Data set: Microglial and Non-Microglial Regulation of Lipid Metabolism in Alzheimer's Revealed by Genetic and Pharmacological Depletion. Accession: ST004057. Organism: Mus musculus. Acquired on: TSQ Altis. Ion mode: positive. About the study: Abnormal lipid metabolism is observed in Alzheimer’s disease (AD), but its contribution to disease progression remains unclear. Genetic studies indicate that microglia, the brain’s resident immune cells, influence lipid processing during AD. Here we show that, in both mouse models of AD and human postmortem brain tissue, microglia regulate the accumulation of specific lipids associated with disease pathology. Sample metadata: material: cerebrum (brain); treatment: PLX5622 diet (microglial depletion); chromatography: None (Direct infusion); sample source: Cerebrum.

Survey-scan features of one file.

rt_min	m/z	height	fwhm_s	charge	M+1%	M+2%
1.08	907.6	3.4e5	38	-	-	-
1.08	716.9	3.4e5	16	-	-	-
1.08	994.1	2.7e5	11	-	-	-
1.08	945.1	2.5e5	14	-	-	-
1.08	926.3	2.2e5	15	-	-	-
1.08	997.9	2.2e5	8	-	-	-
1.08	919.8	2.2e5	23	-	-	-
1.10	717.5	5.8e5	37	-	-	-
1.10	715.0	2.5e5	11	-	-	-
1.10	995.7	2.4e5	12	-	-	-
1.10	659.0	1.6e5	16	-	-	-
1.11	969.5	2.5e5	22	-	-	-
1.11	973.2	2.4e5	37	-	-	-
1.11	928.5	2.4e5	13	-	-	-
1.11	953.3	2.3e5	38	-	-	-
1.11	883.4	2.3e5	19	-	-	-
1.11	648.2	2.2e5	18	-	-	-
1.11	955.2	2.1e5	7	-	-	-
1.12	633.1	3.8e5	10	-	-	-
1.12	897.9	3.4e5	21	-	-	-
1.12	989.4	2.9e5	10	-	-	-
1.12	917.3	2.8e5	20	-	-	-
1.12	977.8	2.4e5	24	-	-	-
1.12	981.2	2.3e5	9	-	-	-
1.12	906.4	2.3e5	13	-	-	-
1.12	927.2	2.2e5	14	-	-	-
1.12	650.5	2.0e5	40	-	-	-
1.12	891.9	1.7e5	6	-	-	-
1.14	999.1	2.5e5	24	-	-	-
1.14	992.1	2.5e5	5	-	-	-
1.14	984.2	2.1e5	13	1	93	-
1.14	939.2	1.6e5	5	-	-	-
1.14	865.0	1.4e5	5	-	-	-
1.15	944.1	1.4e5	8	-	-	-
1.16	888.5	3.4e5	30	-	-	-
1.16	886.2	2.6e5	22	-	-	-
1.16	934.5	2.4e5	6	-	-	-
1.16	981.5	2.4e5	3	-	-	-
1.16	960.6	2.3e5	13	-	-	-
1.16	627.7	2.2e5	6	-	-	-
